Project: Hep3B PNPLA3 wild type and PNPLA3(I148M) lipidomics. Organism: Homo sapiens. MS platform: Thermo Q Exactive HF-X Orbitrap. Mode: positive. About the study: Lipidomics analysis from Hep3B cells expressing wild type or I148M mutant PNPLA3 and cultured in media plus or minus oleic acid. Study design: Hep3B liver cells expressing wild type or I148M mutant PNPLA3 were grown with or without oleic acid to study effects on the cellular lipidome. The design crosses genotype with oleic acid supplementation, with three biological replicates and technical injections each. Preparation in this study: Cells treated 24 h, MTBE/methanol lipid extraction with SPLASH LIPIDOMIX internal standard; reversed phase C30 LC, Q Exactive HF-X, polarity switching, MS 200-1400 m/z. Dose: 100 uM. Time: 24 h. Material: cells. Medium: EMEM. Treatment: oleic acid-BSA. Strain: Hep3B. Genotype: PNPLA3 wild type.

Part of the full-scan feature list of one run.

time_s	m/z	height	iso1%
1299	906.8484	9.9e8	64
1299	1795.6630	2.3e7	118
1299	962.8735	1.4e7	57
1300	701.6187	4.0e7	-
1300	911.8033	2.5e7	74
1301	607.5658	1.7e7	50
1301	1769.6473	1.1e7	132
1302	880.8327	4.5e8	62
1302	885.7881	1.6e7	63
1302	579.5344	1.6e7	46
1302	1010.9109	1.5e7	73
1303	1333.3218	1.0e8	95
1303	972.8951	3.6e7	69
1304	675.6775	7.4e7	48
1304	1983.9256	2.0e7	142
1304	1332.3161	9.2e6	-
1305	1326.2780	2.2e8	104
1305	1976.8812	3.6e7	147
1305	1325.2719	1.5e7	-
1305	259.2419	1.2e7	25
1305	1026.9949	1.1e7	83
1306	369.3513	1.4e9	30
1306	1019.9515	3.1e7	69
1306	257.2262	1.5e7	19
1306	243.2107	1.5e7	25
1306	287.2731	1.0e7	25
1306	215.1794	9.4e6	17
1306	229.1950	8.3e6	21
1307	1319.2347	4.2e8	98
1307	668.6338	1.8e8	52
1307	1969.8355	5.9e7	151
1307	1302.2078	1.3e7	113
1309	946.8794	3.3e7	69
1310	1293.2189	3.6e7	101
1310	920.8639	3.6e7	71
1310	1943.8199	8.5e6	139
1311	1917.8043	8.7e6	148
1313	1267.2031	1.1e8	90
1313	1891.7888	5.1e7	139
1313	383.3670	4.9e7	32
1313	1307.2341	2.7e7	99
1313	642.6182	1.9e7	54
1313	1250.1768	1.2e7	100
1313	1931.8188	1.0e7	177
1313	682.6535	9.7e6	42
1314	746.6815	6.0e7	61
1314	1371.2659	1.1e7	116
1314	894.8482	9.7e6	64
1316	986.9108	9.7e8	72
1316	991.8657	2.5e7	67
1316	1014.9300	1.5e7	37
1316	1955.7894	9.9e6	146
1317	687.6284	1.8e7	51
1317	1042.9347	8.6e6	80
1318	1929.7733	1.5e7	135
1318	1903.7560	1.3e7	128
1319	960.8954	8.2e8	67
1319	965.8506	2.4e7	68
1319	1016.9202	1.2e7	67
1319	661.6125	1.1e7	43
1320	1012.9257	3.5e7	70
1321	681.6505	1.5e7	-
1321	1010.9105	8.1e6	76
1321	370.3547	8.1e6	-
1322	685.6242	1.9e7	46
1322	772.6964	1.2e7	69
1323	702.6221	1.9e7	31
1324	934.8797	2.9e8	64
1324	939.8352	1.5e7	64
1327	908.8640	9.6e7	64
1327	1000.9266	6.0e7	74
1329	974.9113	7.2e7	66
1336	369.3514	1.8e8	30
1336	1375.2973	8.5e7	101
1336	696.6652	3.9e7	50
1336	948.8954	3.6e7	66
1338	1014.9422	3.8e8	71
1339	1019.8969	1.4e7	66
1339	1041.9558	1.1e7	75
1341	993.8820	1.7e7	69
1345	369.3514	1.2e8	29
1345	1323.2657	3.7e7	104
1345	1975.8826	1.0e7	136
1346	988.9267	3.9e8	72
1348	962.9112	3.5e8	69
1349	967.8669	2.0e7	72
1349	1018.9365	1.1e7	68
1352	936.8959	7.7e7	65
1359	1002.9430	3.6e7	71
1362	976.9273	3.3e7	68
1362	1042.9743	3.2e7	73
1364	920.9006	8.5e6	71
1367	369.3516	6.1e7	31
1367	1431.3599	3.1e7	111
1367	724.6967	1.6e7	57
1373	1016.9585	9.6e7	74
1375	990.9429	9.9e7	70
1380	964.9272	3.2e7	69
1402	369.3516	6.6e7	30
1402	1487.4229	4.4e7	114
1402	752.7281	1.9e7	57
1405	1018.9742	8.6e6	77
1443	369.3515	1.1e7	30
1500	876.8014	2.1e7	62
1500	902.8173	2.0e7	68
1500	850.7851	9.8e6	53
1504	760.5865	4.1e7	47
1504	786.6022	2.0e7	48
1504	876.8026	1.7e7	61
1504	902.8187	1.7e7	67
1510	760.5852	8.6e6	45
